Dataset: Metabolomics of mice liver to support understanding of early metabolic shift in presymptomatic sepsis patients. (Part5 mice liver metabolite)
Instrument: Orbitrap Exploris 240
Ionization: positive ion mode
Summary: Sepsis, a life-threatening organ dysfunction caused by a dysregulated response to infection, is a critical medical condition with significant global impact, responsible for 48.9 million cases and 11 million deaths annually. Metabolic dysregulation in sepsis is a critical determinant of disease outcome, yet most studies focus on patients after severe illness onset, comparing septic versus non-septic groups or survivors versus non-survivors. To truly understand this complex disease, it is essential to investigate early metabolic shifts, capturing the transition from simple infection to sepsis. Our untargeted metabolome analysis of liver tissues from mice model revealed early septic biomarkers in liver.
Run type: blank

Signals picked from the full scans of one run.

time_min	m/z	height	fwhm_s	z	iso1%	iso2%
14.04	631.393	9.6e4	61	-	-	-
14.04	477.301	8.6e4	16	-	-	-
14.04	308.279	6.8e4	5	-	-	-
14.04	225.185	5.5e4	3	-	-	-
14.04	88.039	4.8e4	5	-	-	-
14.05	96.044	7.7e4	50	-	-	-
14.05	347.125	5.6e4	9	-	-	-
14.05	129.048	5.0e4	7	-	-	-
14.05	142.123	4.8e4	9	-	-	-
14.06	303.289	2.6e5	8	-	-	-
14.06	565.855	8.7e4	18	-	-	-
14.06	88.022	6.2e4	4	-	-	-
14.08	408.368	1.8e5	9	-	-	-
14.08	391.342	1.1e5	4	-	-	-
14.08	786.601	1.0e5	8	-	-	-
14.08	320.316	1.0e5	4	-	-	-
14.08	143.070	7.1e4	65	-	-	-
14.08	233.175	5.5e4	9	-	-	-
14.08	446.801	5.4e4	6	-	-	-
14.09	568.442	8.1e4	8	-	-	-
14.09	111.044	4.7e4	7	-	-	-
14.10	144.102	7.7e4	29	-	-	-
14.10	554.411	7.6e4	32	-	-	-
14.10	123.055	7.2e4	52	-	-	-
14.10	215.164	6.1e4	5	-	-	-
14.11	364.342	1.9e5	7	-	-	-
14.11	347.316	1.3e5	7	-	-	-
14.11	518.369	1.1e5	10	-	-	-
14.11	135.117	7.5e4	23	-	-	-
14.11	220.935	6.2e4	9	-	-	-
14.11	365.303	6.0e4	20	-	-	-
14.11	439.380	5.8e4	5	-	-	-
14.11	93.070	5.8e4	7	-	-	-
14.12	600.698	7.0e4	16	-	-	-
14.13	521.829	7.9e4	30	-	-	-
14.13	150.112	6.7e4	13	-	-	-
14.13	489.315	6.6e4	7	-	-	-
14.13	716.437	6.4e4	13	-	-	-
14.14	521.773	4.0e5	3	-	-	-
14.14	507.794	3.4e5	3	-	-	-
14.14	469.799	2.6e5	5	-	-	-
14.14	481.817	2.2e5	3	-	-	-
14.14	684.203	7.2e4	18	-	-	-
14.14	230.183	6.5e4	22	-	-	-
14.14	420.405	6.0e4	13	-	-	-
14.14	804.490	5.6e4	7	-	-	-
14.14	422.311	5.4e4	5	-	-	-
14.14	237.221	5.3e4	4	-	-	-
14.15	297.279	1.6e5	9	-	-	-
14.15	601.374	6.9e4	14	-	-	-
14.15	245.051	4.9e4	7	-	-	-
14.16	491.309	7.7e4	8	-	-	-
14.16	148.977	7.2e4	4	-	-	-
14.16	440.869	6.9e4	5	-	-	-
14.16	631.894	6.5e4	5	-	-	-
14.16	67.054	6.3e4	4	-	-	-
14.16	326.147	6.0e4	7	-	-	-
14.17	609.881	7.7e4	7	-	-	-
14.17	185.154	7.4e4	24	-	-	-
14.17	579.362	6.9e4	11	-	-	-
14.17	246.862	6.7e4	14	-	-	-
14.17	593.443	6.7e4	7	-	-	-
14.17	184.133	6.5e4	5	-	-	-
14.17	136.990	6.5e4	67	-	-	-
14.17	121.954	5.9e4	13	-	-	-
14.17	472.780	5.2e4	5	-	-	-
14.19	548.452	1.7e5	32	1	38	-
14.19	291.195	7.2e4	21	-	-	-
14.19	253.946	5.7e4	7	-	-	-
14.19	287.149	5.6e4	10	-	-	-
14.19	477.802	5.5e4	4	-	-	-
14.19	556.442	5.2e4	7	-	-	-
14.19	511.327	5.0e4	10	-	-	-
14.20	502.840	7.3e4	6	-	-	-
14.20	524.416	6.8e4	6	-	-	-
14.21	183.174	7.5e4	39	-	-	-
14.21	172.170	7.5e4	9	-	-	-
14.21	103.050	6.8e4	4	-	-	-
14.21	347.126	6.0e4	12	-	-	-
14.22	608.386	5.6e4	5	-	-	-
14.23	152.969	6.3e4	15	-	-	-
14.23	563.466	5.6e4	6	-	-	-
14.23	103.075	5.6e4	17	-	-	-
14.24	469.296	8.8e4	33	-	-	-
14.24	177.956	6.7e4	11	-	-	-
14.24	157.084	6.3e4	5	-	-	-
14.24	287.269	6.2e4	4	-	-	-
14.24	402.358	6.1e4	26	-	-	-
14.24	187.096	5.9e4	26	-	-	-
14.24	328.012	5.0e4	9	-	-	-
14.24	373.246	4.9e4	6	-	-	-
14.24	337.932	4.8e4	3	-	-	-
14.25	609.380	1.0e5	126	-	-	-
14.25	633.281	8.7e4	36	-	-	-
14.25	272.258	7.2e4	31	-	-	-
14.25	549.507	6.6e4	7	-	-	-
14.26	804.489	8.1e4	13	-	-	-
14.26	207.174	6.2e4	11	-	-	-
14.26	129.048	5.7e4	10	-	-	-
14.27	521.829	7.9e4	32	-	-	-
14.27	184.133	7.0e4	6	-	-	-
14.27	139.075	6.9e4	84	-	-	-
14.27	309.227	6.6e4	6	-	-	-
14.28	148.977	1.4e5	7	-	-	-
14.28	142.123	6.1e4	6	-	-	-
14.30	103.050	6.7e4	5	-	-	-
14.30	225.185	6.0e4	12	-	-	-
14.30	89.964	5.6e4	5	-	-	-
14.31	244.227	7.6e4	29	-	-	-
14.31	114.055	6.9e4	14	-	-	-
14.31	155.047	5.1e4	4	-	-	-
14.32	85.101	8.4e4	25	-	-	-
14.32	287.149	6.6e4	5	-	-	-
14.32	230.890	6.3e4	9	-	-	-
14.32	196.126	6.0e4	5	-	-	-
14.32	158.118	5.9e4	11	-	-	-
14.33	258.214	8.1e4	41	-	-	-
14.33	97.101	8.0e4	30	-	-	-
14.33	215.126	6.9e4	8	-	-	-
14.33	518.813	5.7e4	7	-	-	-
14.33	278.246	5.7e4	7	-	-	-
14.33	152.107	5.0e4	5	-	-	-
14.34	457.329	7.8e4	8	-	-	-
14.34	237.185	7.6e4	28	-	-	-
14.35	477.301	9.6e4	9	-	-	-
14.35	671.237	8.4e4	39	-	-	-
14.36	649.304	3.9e5	39	-	-	-
14.37	439.379	6.9e4	25	-	-	-
14.38	237.221	6.5e4	43	-	-	-
14.38	417.337	5.8e4	6	-	-	-
14.39	670.233	2.6e5	44	-	-	-
14.39	371.226	1.1e5	18	-	-	-
14.39	149.096	5.6e4	5	-	-	-
14.40	229.143	9.0e4	37	-	-	-
14.40	407.185	8.5e4	12	-	-	-
14.40	190.988	6.5e4	8	-	-	-
14.40	133.959	5.4e4	10	-	-	-
14.42	632.277	2.7e5	43	-	-	-
14.42	491.309	7.6e4	7	-	-	-
14.42	117.018	6.8e4	5	-	-	-
14.42	245.051	6.4e4	12	-	-	-
14.42	684.297	6.0e4	14	-	-	-
14.42	269.137	5.7e4	7	-	-	-
14.42	282.204	5.7e4	10	-	-	-
14.42	156.102	5.5e4	7	-	-	-
14.42	213.112	5.4e4	7	-	-	-
14.42	716.437	5.1e4	9	-	-	-
14.43	650.307	1.3e5	34	-	-	-
14.43	341.269	8.6e4	6	-	-	-
14.43	591.496	8.2e4	20	-	-	-
14.43	337.272	8.0e4	30	-	-	-
14.43	265.180	7.0e4	9	-	-	-
14.43	206.988	6.4e4	17	-	-	-
14.43	760.463	6.3e4	10	-	-	-
14.43	452.395	6.2e4	7	-	-	-
14.43	93.070	6.0e4	5	-	-	-
14.43	103.050	6.0e4	9	-	-	-
14.43	348.311	5.4e4	12	-	-	-
14.43	332.289	4.8e4	3	-	-	-
14.44	579.361	9.5e4	23	-	-	-
14.44	506.191	9.2e4	6	-	-	-
14.44	243.195	9.1e4	122	-	-	-
14.44	350.327	8.6e4	16	-	-	-
14.44	193.159	7.2e4	24	-	-	-
14.44	143.107	6.4e4	44	-	-	-
14.45	172.170	7.5e4	13	-	-	-
14.45	135.102	7.1e4	26	-	-	-
14.45	553.116	6.8e4	10	-	-	-
14.45	168.102	6.5e4	14	-	-	-
14.45	67.054	6.3e4	5	-	-	-
14.46	361.222	7.5e4	33	-	-	-
14.46	267.268	6.7e4	7	-	-	-
14.46	511.327	6.6e4	26	-	-	-
14.46	326.147	6.4e4	36	-	-	-
14.46	383.352	5.7e4	5	-	-	-
14.47	356.279	1.7e5	7	-	-	-
14.47	556.530	7.8e4	32	-	-	-
14.47	287.149	6.9e4	15	-	-	-
14.47	250.188	6.6e4	5	-	-	-
14.48	223.132	5.4e4	8	-	-	-
14.49	517.779	8.5e4	28	-	-	-
14.49	287.269	8.2e4	20	-	-	-
14.49	143.070	8.1e4	46	-	-	-
14.49	469.329	7.7e4	43	-	-	-
14.49	448.350	7.7e4	46	-	-	-
14.49	187.133	7.5e4	44	-	-	-
14.49	106.086	6.7e4	17	-	-	-
14.49	281.211	6.2e4	8	-	-	-
14.49	202.144	5.9e4	7	-	-	-
14.49	241.143	5.5e4	8	-	-	-
14.50	475.173	8.5e4	12	-	-	-
14.50	337.932	7.8e4	19	-	-	-
14.50	215.126	7.4e4	11	-	-	-
14.50	154.123	7.0e4	15	-	-	-
14.51	369.384	1.2e5	18	-	-	-
14.51	691.350	1.1e5	20	-	-	-
14.51	380.337	7.8e4	18	-	-	-
14.51	88.022	6.3e4	32	-	-	-
14.51	211.094	6.1e4	7	-	-	-
14.51	200.164	5.6e4	14	-	-	-
14.51	142.123	5.5e4	7	-	-	-
14.51	256.300	5.2e4	3	-	-	-
14.53	207.174	6.3e4	20	-	-	-
14.53	700.427	5.8e4	9	-	-	-
14.53	180.102	5.6e4	8	-	-	-
14.53	218.211	5.2e4	6	-	-	-
14.54	297.242	6.9e4	45	-	-	-
14.54	472.780	6.0e4	19	-	-	-
14.54	221.154	5.6e4	3	-	-	-
14.54	198.149	5.1e4	3	-	-	-
14.55	512.415	7.3e4	7	-	-	-
14.55	213.160	7.3e4	30	-	-	-
14.55	291.195	6.2e4	17	-	-	-
14.55	215.070	6.1e4	5	-	-	-
14.55	133.960	5.3e4	9	-	-	-
14.55	150.112	5.1e4	5	-	-	-
14.56	109.065	8.5e4	33	-	-	-
14.56	97.101	7.3e4	8	-	-	-
14.56	397.272	6.6e4	20	-	-	-
14.57	129.048	6.9e4	9	-	-	-
14.57	328.012	6.1e4	8	-	-	-
14.57	144.983	5.7e4	7	-	-	-
14.58	347.125	6.4e4	11	-	-	-
14.58	119.085	6.1e4	11	-	-	-
14.58	157.085	5.8e4	8	-	-	-
14.58	207.159	5.6e4	13	-	-	-
14.59	148.977	6.1e4	6	-	-	-
14.60	153.127	6.8e4	17	-	-	-
14.61	535.335	1.0e5	76	-	-	-
14.61	70.073	7.4e4	26	-	-	-
14.61	623.387	5.7e4	3	-	-	-
14.61	141.001	4.7e4	6	-	-	-
14.62	334.308	1.1e5	14	-	-	-
14.62	810.602	7.4e4	4	-	-	-
14.62	565.855	6.9e4	16	-	-	-
14.62	452.395	6.4e4	17	-	-	-
14.62	285.206	6.2e4	8	-	-	-
14.62	114.055	5.5e4	17	-	-	-
14.62	502.839	4.8e4	9	-	-	-
14.63	246.243	5.7e4	3	-	-	-
14.63	220.935	5.0e4	5	-	-	-
14.65	111.080	8.2e4	50	-	-	-
14.65	230.890	6.9e4	7	-	-	-
14.65	185.154	6.2e4	19	-	-	-
14.65	446.802	6.0e4	5	-	-	-
14.65	202.144	5.9e4	5	-	-	-
14.65	156.102	5.7e4	9	-	-	-
14.65	75.100	5.0e4	8	-	-	-
14.66	555.354	7.2e4	15	-	-	-
14.66	593.443	6.2e4	4	-	-	-
14.66	467.301	6.0e4	11	-	-	-
14.66	246.862	5.5e4	5	-	-	-
14.66	380.301	4.7e4	4	-	-	-
14.67	513.322	9.2e4	31	-	-	-
14.67	587.868	6.4e4	3	-	-	-
14.68	331.889	7.0e4	28	-	-	-
14.68	135.102	6.5e4	10	-	-	-
14.69	237.185	7.3e4	13	-	-	-
14.69	394.353	7.0e4	20	-	-	-
14.69	144.102	6.4e4	14	-	-	-
14.69	608.385	5.5e4	6	-	-	-
14.70	177.956	7.7e4	11	-	-	-
14.70	190.988	5.6e4	14	-	-	-
14.70	152.969	5.2e4	6	-	-	-
14.71	551.346	6.7e4	5	-	-	-
14.71	595.372	6.5e4	14	-	-	-
14.72	123.055	7.4e4	20	-	-	-
14.72	287.149	6.8e4	9	-	-	-
14.72	67.054	6.2e4	14	-	-	-
14.72	206.988	5.4e4	4	-	-	-
14.72	330.009	5.2e4	7	-	-	-
14.72	422.311	5.1e4	7	-	-	-
14.73	556.442	6.3e4	14	-	-	-
14.74	103.075	6.7e4	15	-	-	-
14.74	472.780	5.5e4	8	-	-	-
14.74	535.837	5.4e4	5	-	-	-
14.74	267.231	4.9e4	5	-	-	-
14.74	609.881	4.7e4	5	-	-	-
14.75	177.112	6.7e4	11	-	-	-
14.77	97.101	7.1e4	4	-	-	-
14.77	439.380	6.1e4	8	-	-	-
14.77	104.071	5.5e4	16	-	-	-
14.78	144.983	5.9e4	15	-	-	-
14.78	332.290	5.3e4	12	-	-	-
14.79	512.416	6.4e4	13	-	-	-
14.80	446.802	5.7e4	3	-	-	-
14.80	245.051	5.5e4	18	-	-	-
14.80	532.710	5.1e4	5	-	-	-
14.81	184.133	6.9e4	6	-	-	-
14.81	183.174	6.6e4	7	-	-	-
14.81	193.970	5.8e4	11	-	-	-
14.82	294.920	3.7e5	3	-	-	-
14.82	521.773	2.7e5	3	-	-	-
14.82	507.793	2.6e5	3	-	-	-
14.82	93.070	6.4e4	9	-	-	-
14.82	203.107	5.7e4	5	-	-	-
14.82	281.174	4.7e4	5	-	-	-
14.83	412.379	2.8e5	9	1	25	-
14.83	489.314	7.2e4	18	-	-	-
14.83	285.206	6.2e4	12	-	-	-
14.83	401.262	6.1e4	5	-	-	-
14.84	549.507	6.4e4	10	-	-	-
14.84	397.271	5.2e4	5	-	-	-
14.84	330.009	5.1e4	5	-	-	-
14.86	215.126	7.4e4	20	-	-	-
14.86	496.421	5.4e4	5	-	-	-
14.86	206.988	5.1e4	5	-	-	-
14.86	601.375	5.0e4	3	-	-	-
14.87	152.107	5.7e4	6	-	-	-
14.87	513.417	5.0e4	6	-	-	-
14.89	158.118	5.6e4	8	-	-	-
14.90	305.245	8.2e4	4	-	-	-
14.90	225.111	5.5e4	14	-	-	-
14.91	267.157	6.0e4	3	-	-	-
14.91	267.268	5.7e4	5	-	-	-
14.92	242.212	8.1e4	6	-	-	-
14.93	225.185	6.3e4	27	-	-	-
14.94	284.267	6.2e4	5	-	-	-
14.94	167.070	6.1e4	9	-	-	-
14.94	265.253	5.7e4	3	-	-	-
14.95	319.284	5.3e4	6	-	-	-
